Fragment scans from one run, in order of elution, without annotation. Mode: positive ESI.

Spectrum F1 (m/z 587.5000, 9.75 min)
{170.024 <0.027> 216.922 <0.049> 222.977 <0.040> 226.949 <0.042> 253.929 <0.031> 254.143 <0.029> 321.920 <0.028> 331.248 <0.036> 336.928 <0.027> 337.099 <0.051> 352.803 <0.039> 368.949 <0.027> 418.928 <0.026> 422.843 <0.035> 494.904 <0.035> 538.019 <0.037> 544.884 <0.032> 569.137 <0.030> 584.398 <0.034> 585.390 <0.046> 585.483 <0.088> 587.503 <1.000>}

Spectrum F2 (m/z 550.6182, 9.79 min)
{80.947 <0.097> 87.980 <0.097> 90.978 <0.242> 118.054 <0.097> 148.003 <0.121> 158.961 <0.097> 175.955 <0.105> 186.980 <0.105> 188.974 <0.097> 220.113 <0.169> 226.951 <0.359> 243.945 <0.173> 296.334 <0.190> 298.345 <1.000> 299.347 <0.452> 315.972 <0.097> 327.111 <0.105> 377.183 <0.105> 379.104 <0.105> 431.870 <0.113> 509.545 <0.113> 548.618 <0.141>}

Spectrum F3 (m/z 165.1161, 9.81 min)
{83.061 <0.071> 123.095 <0.037> 124.063 <0.047> 124.086 <1.000> 125.069 <0.065> 137.085 <0.053> 148.082 <0.047> 149.129 <0.041>}

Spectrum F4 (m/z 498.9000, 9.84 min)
{90.978 <0.541> 101.071 <0.088> 158.941 <0.084> 158.968 <0.422> 204.990 <0.125> 226.949 <1.000> 230.193 <0.081> 295.896 <0.098> 311.188 <0.084> 327.875 <0.122> 359.972 <0.101> 362.941 <0.088> 363.182 <0.078> 429.007 <0.078> 454.303 <0.095> 461.188 <0.101> 481.150 <0.081> 495.417 <0.105> 496.320 <0.078> 496.984 <0.098> 497.022 <0.095> 497.262 <0.159>}

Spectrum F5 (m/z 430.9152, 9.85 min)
{90.977 <0.354> 92.983 <0.055> 109.062 <0.051> 147.013 <0.067> 158.962 <0.237> 168.033 <0.055> 192.903 <0.057> 193.114 <0.057> 226.952 <1.000> 233.035 <0.080> 286.979 <0.046> 296.964 <0.048> 299.120 <0.074> 362.920 <0.074> 365.201 <0.046> 387.954 <0.046> 388.188 <0.046> 428.285 <0.092> 428.319 <0.179> 429.225 <0.048> 429.277 <0.239> 429.320 <0.184>}

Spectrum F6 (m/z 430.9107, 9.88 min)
{90.978 <0.481> 158.964 <0.408> 184.898 <0.103> 190.018 <0.063> 216.009 <0.051> 221.079 <0.073> 226.870 <0.065> 226.918 <0.083> 226.951 <1.000> 227.963 <0.142> 263.046 <0.073> 278.254 <0.055> 281.907 <0.051> 300.984 <0.083> 311.222 <0.063> 326.985 <0.047> 328.930 <0.047> 355.097 <0.053> 414.356 <0.049> 427.297 <0.051> 428.310 <0.203> 429.283 <0.154>}

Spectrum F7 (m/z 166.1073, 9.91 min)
{84.047 <0.067> 95.059 <0.061> 107.061 <0.058> 114.073 <0.041> 124.086 <1.000> 125.066 <0.061> 138.041 <0.046> 148.091 <0.066> 149.072 <0.043> 151.009 <0.081>}

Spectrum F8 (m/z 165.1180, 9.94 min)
{82.067 <0.035> 84.043 <0.037> 108.079 <0.054> 118.964 <0.059> 119.971 <0.048> 122.083 <0.037> 123.091 <0.097> 124.004 <0.078> 124.087 <1.000> 125.090 <0.037> 126.060 <0.048> 147.073 <0.043> 148.089 <0.138>}

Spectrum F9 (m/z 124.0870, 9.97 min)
{107.060 <0.006> 124.087 <1.000>}

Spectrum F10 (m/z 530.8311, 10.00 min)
{90.978 <0.194> 96.912 <0.038> 158.967 <0.232> 175.010 <0.038> 184.885 <0.055> 189.003 <0.041> 190.899 <0.062> 195.972 <0.089> 216.916 <0.038> 226.952 <1.000> 230.957 <0.038> 237.053 <0.043> 263.969 <0.045> 298.964 <0.062> 307.019 <0.041> 396.995 <0.050> 397.292 <0.046> 408.964 <0.046> 411.242 <0.041> 442.708 <0.043> 514.457 <0.041> 529.280 <0.076>}

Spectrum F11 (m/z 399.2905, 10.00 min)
{87.980 <0.340> 107.969 <0.509> 125.980 <0.623> 162.991 <0.321> 163.076 <0.340> 203.031 <0.358> 220.963 <0.415> 232.061 <0.491> 233.039 <0.547> 233.074 <0.566> 252.882 <0.340> 263.913 <0.340> 270.981 <0.415> 330.152 <0.340> 335.359 <0.585> 338.126 <0.472> 357.142 <0.377> 357.224 <0.415> 397.212 <0.660> 397.248 <0.434> 397.284 <1.000> 397.384 <0.434>}

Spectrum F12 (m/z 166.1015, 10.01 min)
{83.061 <0.075> 107.064 <0.031> 118.959 <0.032> 123.073 <0.052> 123.091 <0.070> 124.088 <1.000> 125.075 <0.092> 125.113 <0.041> 126.074 <0.040> 148.089 <0.049> 149.051 <0.031> 149.089 <0.031>}

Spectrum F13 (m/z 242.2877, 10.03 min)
{85.101 <0.031> 107.945 <0.036> 107.968 <0.132> 123.081 <0.024> 179.983 <0.034> 184.888 <0.045> 200.080 <0.024> 214.133 <0.029> 242.286 <1.000>}

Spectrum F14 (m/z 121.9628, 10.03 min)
{98.948 <0.077> 121.967 <1.000>}

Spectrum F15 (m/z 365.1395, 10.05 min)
{90.977 <0.750> 128.956 <0.065> 135.006 <0.073> 158.967 <0.421> 159.946 <0.055> 161.016 <0.100> 162.994 <0.055> 164.109 <0.073> 168.037 <0.075> 183.961 <0.053> 184.886 <0.093> 223.089 <0.065> 226.951 <0.509> 235.131 <0.060> 238.076 <0.055> 238.958 <0.055> 319.095 <0.075> 323.132 <0.060> 363.141 <0.095> 363.182 <0.100> 363.240 <0.090> 365.135 <1.000>}

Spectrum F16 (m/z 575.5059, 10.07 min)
{80.949 <0.073> 90.980 <0.087> 158.963 <0.070> 175.031 <0.076> 191.013 <0.059> 200.942 <0.076> 226.953 <0.062> 266.946 <0.065> 268.933 <0.065> 271.150 <0.087> 289.153 <0.062> 319.255 <0.059> 327.378 <0.062> 336.935 <0.070> 362.925 <0.068> 371.169 <0.082> 389.912 <0.065> 410.860 <0.073> 534.977 <0.065> 573.359 <0.279> 573.461 <0.093> 575.505 <1.000>}

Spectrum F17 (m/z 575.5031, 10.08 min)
{184.895 <0.079> 200.951 <0.140> 216.917 <0.122> 226.948 <0.079> 261.103 <0.096> 267.163 <0.079> 268.967 <0.076> 301.224 <0.090> 303.067 <0.082> 333.272 <0.146> 336.932 <0.175> 339.008 <0.082> 385.182 <0.076> 436.991 <0.082> 440.947 <0.085> 447.155 <0.076> 505.326 <0.076> 573.310 <0.090> 573.360 <0.254> 573.419 <0.155> 573.498 <0.085> 575.505 <1.000>}

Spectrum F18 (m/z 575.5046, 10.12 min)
{168.016 <0.068> 195.971 <0.079> 240.972 <0.097> 297.067 <0.066> 302.210 <0.066> 306.897 <0.076> 311.289 <0.066> 319.262 <0.103> 320.928 <0.071> 329.150 <0.071> 336.890 <0.074> 343.030 <0.074> 362.700 <0.066> 390.115 <0.066> 392.883 <0.074> 472.908 <0.071> 526.888 <0.076> 537.039 <0.095> 572.909 <0.066> 573.333 <0.095> 573.393 <0.076> 575.507 <1.000>}

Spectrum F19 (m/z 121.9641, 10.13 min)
{116.971 <0.237> 121.966 <1.000>}

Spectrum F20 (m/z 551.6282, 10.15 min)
{80.949 <0.035> 140.973 <0.027> 153.127 <0.028> 158.963 <0.060> 216.927 <0.026> 218.986 <0.026> 226.952 <0.088> 296.321 <0.029> 297.328 <0.038> 298.352 <0.333> 299.350 <0.054> 303.112 <0.027> 304.967 <0.028> 316.862 <0.029> 337.108 <0.028> 350.951 <0.049> 413.875 <0.029> 418.968 <0.032> 480.214 <0.031> 548.161 <0.027> 549.341 <0.040> 551.631 <1.000>}

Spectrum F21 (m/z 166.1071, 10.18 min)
{84.044 <0.049> 123.094 <0.051> 124.045 <0.070> 124.086 <1.000> 125.068 <0.059> 125.088 <0.286> 148.047 <0.049> 148.090 <0.098> 149.070 <0.045>}

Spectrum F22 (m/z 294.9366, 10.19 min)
{90.977 <1.000> 158.940 <0.060> 158.963 <0.850> 159.961 <0.032> 179.065 <0.035> 211.098 <0.033> 226.921 <0.038> 226.953 <0.473> 230.014 <0.033> 254.139 <0.033>}

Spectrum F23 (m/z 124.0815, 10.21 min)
{83.063 <1.000>}

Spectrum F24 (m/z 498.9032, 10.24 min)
{90.976 <0.162> 92.980 <0.063> 123.043 <0.077> 158.964 <0.220> 159.966 <0.075> 184.891 <0.065> 211.016 <0.089> 226.949 <1.000> 228.958 <0.068> 251.031 <0.068> 267.115 <0.082> 270.140 <0.072> 313.162 <0.080> 351.179 <0.087> 362.905 <0.116> 362.955 <0.101> 362.987 <0.085> 365.026 <0.068> 368.729 <0.063> 450.969 <0.063> 452.972 <0.087> 495.801 <0.123>}

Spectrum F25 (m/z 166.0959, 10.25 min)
{81.045 <0.045> 82.024 <0.046> 84.049 <0.038> 96.049 <0.038> 124.061 <0.046> 124.087 <1.000> 125.068 <0.031> 125.087 <0.104> 147.093 <0.041> 149.085 <0.046> 151.019 <0.035> 166.099 <0.841>}

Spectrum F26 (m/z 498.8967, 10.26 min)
{90.975 <0.206> 158.966 <0.316> 198.939 <0.055> 226.919 <0.088> 226.953 <1.000> 227.959 <0.055> 231.063 <0.048> 250.865 <0.040> 284.806 <0.050> 294.917 <0.059> 297.150 <0.072> 347.951 <0.053> 362.923 <0.103> 365.131 <0.040> 432.966 <0.046> 433.028 <0.062> 495.988 <0.057> 496.359 <0.061> 496.567 <0.046> 496.595 <0.070> 496.823 <0.042> 497.274 <0.066>}

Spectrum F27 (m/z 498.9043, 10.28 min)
{90.977 <0.120> 136.113 <0.036> 158.965 <0.392> 189.016 <0.036> 193.999 <0.041> 226.910 <0.048> 226.952 <1.000> 227.959 <0.106> 255.008 <0.044> 262.953 <0.042> 294.937 <0.086> 342.919 <0.038> 353.946 <0.042> 362.941 <0.081> 365.107 <0.048> 430.884 <0.061> 432.879 <0.036> 455.970 <0.041> 495.803 <0.072> 496.340 <0.036> 496.523 <0.075> 497.260 <0.041>}

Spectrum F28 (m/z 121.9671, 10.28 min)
{81.049 <0.084> 107.076 <0.071> 121.967 <1.000>}

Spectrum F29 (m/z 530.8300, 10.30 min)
{90.978 <0.200> 105.010 <0.048> 158.963 <0.216> 184.897 <0.038> 191.014 <0.041> 195.974 <0.036> 223.948 <0.035> 226.878 <0.042> 226.951 <1.000> 227.958 <0.087> 270.974 <0.080> 310.999 <0.035> 326.995 <0.041> 352.889 <0.042> 362.916 <0.055> 362.972 <0.047> 386.964 <0.045> 387.127 <0.041> 390.019 <0.051> 409.059 <0.044> 436.924 <0.066> 478.965 <0.038>}

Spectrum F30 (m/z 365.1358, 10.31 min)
{90.977 <1.000> 112.008 <0.069> 123.041 <0.069> 137.052 <0.069> 158.935 <0.072> 158.965 <0.802> 159.964 <0.066> 162.995 <0.060> 179.063 <0.095> 189.106 <0.075> 195.977 <0.103> 226.902 <0.080> 226.948 <0.779> 228.956 <0.060> 241.005 <0.080> 307.156 <0.066> 321.269 <0.066> 341.182 <0.069> 344.196 <0.106> 363.174 <0.089> 363.204 <0.075> 365.137 <0.578>}

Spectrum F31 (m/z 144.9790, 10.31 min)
{121.966 <1.000> 131.961 <0.118> 144.982 <0.355>}

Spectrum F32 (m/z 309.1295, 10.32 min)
{90.982 <0.074> 102.934 <0.094> 112.065 <0.104> 119.071 <0.070> 123.076 <0.067> 126.098 <0.067> 142.933 <0.070> 164.925 <0.070> 172.004 <0.064> 172.972 <0.077> 174.038 <0.060> 174.944 <0.090> 195.944 <0.057> 195.971 <0.104> 240.971 <0.117> 241.048 <0.057> 242.900 <0.074> 249.133 <0.067> 261.159 <0.064> 262.883 <0.074> 263.982 <0.097> 309.130 <1.000>}

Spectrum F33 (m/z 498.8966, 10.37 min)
{90.956 <0.102> 90.976 <0.262> 105.003 <0.070> 158.963 <0.428> 168.074 <0.082> 179.097 <0.085> 185.053 <0.093> 219.100 <0.073> 226.953 <1.000> 226.987 <0.108> 295.913 <0.070> 298.970 <0.064> 317.209 <0.090> 329.023 <0.076> 329.054 <0.111> 345.966 <0.064> 362.887 <0.070> 362.922 <0.143> 383.106 <0.076> 437.038 <0.061> 495.811 <0.087> 496.247 <0.079>}

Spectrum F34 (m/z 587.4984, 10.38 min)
{133.989 <0.070> 177.111 <0.078> 209.080 <0.070> 211.089 <0.100> 216.918 <0.108> 235.969 <0.062> 254.076 <0.062> 286.971 <0.062> 309.147 <0.065> 310.915 <0.073> 365.132 <0.059> 379.907 <0.067> 381.117 <0.065> 448.262 <0.084> 499.981 <0.059> 520.971 <0.059> 539.452 <0.073> 583.872 <0.097> 584.054 <0.070> 585.474 <0.073> 585.535 <0.076> 587.507 <1.000>}

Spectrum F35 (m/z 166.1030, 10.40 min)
{81.042 <0.043> 124.088 <1.000> 125.069 <0.048> 125.089 <0.205> 133.052 <0.058>}

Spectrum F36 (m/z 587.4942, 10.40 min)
{90.979 <0.278> 190.018 <0.084> 215.071 <0.099> 216.921 <0.084> 216.970 <0.110> 226.951 <0.437> 265.965 <0.072> 275.118 <0.087> 283.272 <0.240> 295.118 <0.072> 300.312 <0.114> 312.984 <0.129> 318.215 <0.095> 318.947 <0.087> 332.180 <0.114> 337.096 <0.087> 388.217 <0.076> 448.984 <0.072> 494.927 <0.126> 546.040 <0.095> 585.534 <0.106> 587.496 <1.000>}

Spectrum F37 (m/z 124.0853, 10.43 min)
{83.062 <0.015> 116.972 <0.007> 124.087 <1.000>}

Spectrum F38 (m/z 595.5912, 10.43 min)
{90.001 <0.096> 101.071 <0.103> 158.950 <0.093> 195.994 <0.087> 226.950 <1.000> 233.021 <0.103> 252.873 <0.141> 254.993 <0.090> 258.011 <0.090> 263.954 <0.122> 294.942 <0.132> 298.978 <0.119> 302.996 <0.103> 351.248 <0.096> 360.266 <0.084> 362.929 <0.154> 368.957 <0.244> 386.973 <0.084> 401.385 <0.122> 408.936 <0.084> 504.931 <0.366> 526.999 <0.109>}

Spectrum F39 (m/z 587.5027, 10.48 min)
{90.978 <0.016> 120.081 <0.017> 152.967 <0.022> 195.964 <0.017> 216.924 <0.018> 217.040 <0.025> 226.949 <0.025> 255.922 <0.017> 255.998 <0.017> 273.096 <0.016> 281.959 <0.016> 294.946 <0.022> 316.987 <0.016> 368.928 <0.016> 420.877 <0.017> 494.892 <0.018> 540.831 <0.021> 557.223 <0.016> 584.751 <0.018> 585.030 <0.017> 585.542 <0.023> 587.501 <1.000>}

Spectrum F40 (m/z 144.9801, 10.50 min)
{121.966 <1.000> 131.962 <0.116> 144.982 <0.217>}

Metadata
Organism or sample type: Homo sapiens
Mass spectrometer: impact
Study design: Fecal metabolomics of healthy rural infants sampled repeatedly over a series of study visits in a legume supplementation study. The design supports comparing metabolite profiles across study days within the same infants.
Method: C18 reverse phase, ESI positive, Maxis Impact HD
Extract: ethanol-water (9:1)
Clinical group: healthy
Time: day 18
Material: feces
Data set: Malawi Legume Study
Tags: Stool, metabolomics
MassIVE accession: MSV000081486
